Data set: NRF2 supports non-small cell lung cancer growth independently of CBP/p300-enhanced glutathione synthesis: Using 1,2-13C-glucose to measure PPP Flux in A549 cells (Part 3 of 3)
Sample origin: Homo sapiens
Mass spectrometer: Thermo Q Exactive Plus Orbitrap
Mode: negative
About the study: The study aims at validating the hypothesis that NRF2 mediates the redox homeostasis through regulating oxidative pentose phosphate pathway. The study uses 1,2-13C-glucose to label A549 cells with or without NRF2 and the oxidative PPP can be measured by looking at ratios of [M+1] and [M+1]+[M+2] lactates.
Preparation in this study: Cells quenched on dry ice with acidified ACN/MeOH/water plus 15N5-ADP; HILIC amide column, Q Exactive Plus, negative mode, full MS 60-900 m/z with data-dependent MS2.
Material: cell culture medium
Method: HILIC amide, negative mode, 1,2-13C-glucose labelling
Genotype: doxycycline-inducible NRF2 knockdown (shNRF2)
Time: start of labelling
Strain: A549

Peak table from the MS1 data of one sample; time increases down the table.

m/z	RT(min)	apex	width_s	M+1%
140.962	3.63	1.6e5	3	-
404.078	3.63	1.6e5	3	-
124.983	3.63	7.8e4	8	-
313.931	3.63	5.4e5	16	-
219.007	3.63	1.5e5	53	-
391.908	3.63	1.1e5	13	34
209.934	3.63	6.8e4	7	-
232.924	3.64	5.5e5	18	-
310.902	3.64	1.3e5	16	-
156.943	3.64	1.2e5	42	-
299.006	3.64	8.9e5	41	-
286.912	3.64	1.3e5	16	-
171.065	3.65	3.9e5	3	-
143.990	3.65	2.1e5	16	-
173.081	3.65	1.7e5	5	-
141.020	3.65	1.6e5	10	-
125.899	3.65	1.6e5	4	-
217.011	3.65	1.3e5	2	-
283.028	3.65	1.1e5	23	-
128.003	3.65	9.7e4	19	-
343.065	3.65	7.4e4	6	-
141.070	3.65	1.7e5	8	-
127.075	3.65	1.1e5	9	-
220.995	3.66	2.7e5	65	-
106.040	3.66	1.5e5	2	-
292.891	3.66	1.0e5	16	-
294.982	3.66	7.0e4	7	-
60.019	3.66	2.0e5	3	-
337.311	3.66	7.1e4	12	-
125.899	3.66	1.7e5	3	-
237.952	3.67	9.4e4	19	-
248.844	3.68	1.2e5	3	-
122.023	3.69	8.8e4	3	-
148.969	3.70	8.9e4	13	-
106.040	3.70	1.7e5	2	-
216.992	3.70	7.8e4	24	-
140.963	3.71	1.2e5	2	-
248.849	3.71	1.1e5	2	-
284.056	3.71	1.0e5	5	-
142.019	3.72	9.4e5	20	-
292.946	3.72	2.3e5	16	-
254.961	3.72	1.2e5	15	-
415.075	3.72	8.6e4	4	-
117.018	3.72	6.9e5	15	-
363.057	3.72	1.4e5	4	36
217.011	3.72	1.2e5	3	-
141.010	3.73	1.5e5	6	-
249.100	3.73	1.4e5	8	-
125.899	3.73	1.3e5	3	-
166.022	3.73	1.6e5	33	-
202.072	3.73	9.8e4	2	-
248.956	3.73	8.0e4	39	-
155.070	3.74	7.0e4	46	-
355.065	3.75	1.2e5	3	46
60.001	3.75	1.3e5	3	-
140.961	3.76	1.6e5	3	-
248.846	3.76	1.3e5	4	-
119.946	3.76	1.3e5	15	-
173.045	3.76	5.5e5	5	9
141.022	3.76	1.7e5	14	-
125.899	3.76	1.1e5	2	-
174.961	3.76	7.8e4	16	-
140.985	3.77	1.7e5	3	-
159.065	3.77	1.4e5	14	-
117.018	3.78	7.8e5	2	-
188.056	3.78	2.3e5	3	-
217.011	3.78	1.1e5	2	-
141.023	3.78	7.9e4	5	-
154.946	3.78	6.4e5	42	-
305.023	3.78	2.8e5	19	9
232.979	3.79	7.6e5	41	-
141.070	3.79	1.6e5	4	-
249.100	3.79	1.2e5	4	-
187.060	3.79	9.1e4	9	-
60.031	3.79	1.3e5	4	-
339.327	3.79	6.9e4	21	-
115.039	3.80	6.1e5	181	-
116.971	3.80	1.1e5	3	-
233.978	3.80	1.1e5	6	-
267.233	3.80	7.9e4	2	-
174.933	3.80	7.0e4	36	-
134.046	3.81	3.1e5	45	-
463.012	3.81	1.2e5	10	-
381.009	3.82	2.8e5	22	-
140.961	3.82	1.4e5	9	-
125.899	3.83	1.8e5	3	-
116.933	3.84	2.0e5	3	-
387.026	3.84	1.2e5	16	-
141.010	3.84	1.4e5	5	-
135.055	3.84	7.5e4	4	-
73.028	3.85	1.1e6	2	-
118.021	3.85	7.9e5	1	-
299.056	3.85	2.1e5	4	-
115.002	3.86	1.8e5	14	-
201.996	3.86	1.8e5	2	-
130.991	3.86	1.4e5	18	-
216.944	3.86	1.1e5	3	-
145.049	3.86	6.8e5	8	-
73.028	3.86	1.2e6	3	5
99.007	3.86	5.1e5	3	-
278.000	3.86	4.2e5	32	-
290.984	3.86	7.2e4	2	-
169.876	3.87	2.5e5	3	-
420.072	3.87	1.6e5	10	-
248.846	3.87	1.2e5	9	-
298.102	3.87	1.1e6	3	11
279.094	3.87	9.4e5	2	9
455.187	3.87	5.0e5	2	22
374.088	3.87	4.3e5	3	-
198.088	3.87	4.1e5	2	11
380.105	3.87	2.8e5	3	-
95.980	3.87	9.6e4	5	-
127.050	3.87	8.4e4	4	-
301.076	3.88	1.0e6	3	9
316.024	3.88	1.0e6	2	15
433.205	3.88	5.7e5	2	-
390.064	3.88	5.0e5	2	17
154.097	3.88	4.7e5	2	9
172.108	3.88	3.7e5	2	-
456.091	3.88	1.8e5	2	-
159.029	3.88	9.3e4	9	-
401.078	3.88	9.0e4	10	-
402.100	3.88	7.9e4	2	-
613.176	3.88	7.6e4	2	-
87.055	3.88	7.2e4	2	-
217.096	3.88	4.4e5	2	-
134.893	3.88	3.2e5	4	-
238.081	3.88	2.3e5	3	-
161.044	3.88	2.0e5	5	-
141.071	3.88	1.1e5	2	-
208.028	3.88	8.2e4	3	-
255.196	3.88	8.0e4	10	-
175.060	3.88	7.4e4	5	-
156.000	3.89	3.7e5	107	-
398.124	3.89	2.4e5	4	-
425.123	3.89	2.3e5	5	24
432.111	3.89	1.3e5	2	-
87.044	3.89	1.3e5	28	-
157.005	3.89	1.3e5	38	-
462.108	3.89	1.2e5	3	-
136.891	3.89	1.1e5	3	-
354.086	3.89	1.0e5	5	-
537.190	3.89	8.2e4	2	-
538.094	3.89	7.5e4	3	-
321.064	3.89	6.9e4	13	-
355.081	3.89	6.8e4	5	-
131.034	3.89	4.2e5	3	8
121.040	3.89	1.5e5	5	-
302.055	3.89	1.4e5	6	-
327.086	3.89	1.1e5	4	-
369.097	3.89	9.8e4	6	-
328.070	3.89	8.9e4	5	-
348.042	3.90	1.8e5	6	-
60.019	3.90	1.6e5	1	-
196.902	3.90	1.5e5	31	-
311.039	3.90	1.2e5	17	-
196.909	3.90	6.8e4	8	-
433.068	3.90	9.5e5	5	24
380.158	3.90	5.3e5	3	15
330.032	3.90	3.6e5	6	-
88.039	3.90	3.1e5	6	-
141.010	3.90	1.2e5	3	-
116.971	3.90	7.9e4	3	-
142.040	3.90	7.1e4	8	-
247.990	3.91	9.6e4	4	-
435.084	3.91	2.0e5	6	33
285.040	3.91	1.1e6	6	17
273.883	3.91	1.5e5	24	-
241.050	3.91	7.6e4	7	-
272.883	3.92	6.2e5	30	-
310.036	3.92	5.9e5	27	-
103.002	3.92	3.6e5	16	-
217.038	3.92	9.2e4	5	-
208.032	3.92	1.8e5	4	33
116.933	3.93	1.3e5	2	-
456.995	3.93	1.3e5	12	-
223.539	3.93	2.3e5	10	-
140.985	3.93	2.0e5	16	-
447.083	3.94	1.0e6	9	25
169.876	3.94	2.1e5	5	-
116.933	3.94	1.6e5	4	-
141.010	3.94	1.1e5	3	-
197.993	3.94	9.8e4	23	-
141.070	3.94	1.3e5	6	-
249.100	3.94	1.1e5	6	-
119.946	3.94	8.7e4	13	-
223.037	3.94	7.0e5	12	-
62.003	3.94	1.3e5	7	-
125.899	3.95	1.3e5	7	-
138.969	3.96	2.8e5	3	-
116.933	3.96	2.0e5	12	-
254.961	3.96	1.3e5	13	-
96.968	3.96	1.1e5	11	-
325.311	3.96	8.4e4	21	-
312.023	3.96	6.8e4	5	-
130.050	3.97	1.0e5	9	-
274.880	3.97	8.4e4	14	-
248.990	3.97	6.8e4	6	-
141.023	3.98	1.1e5	3	-
116.971	3.99	1.3e5	6	-
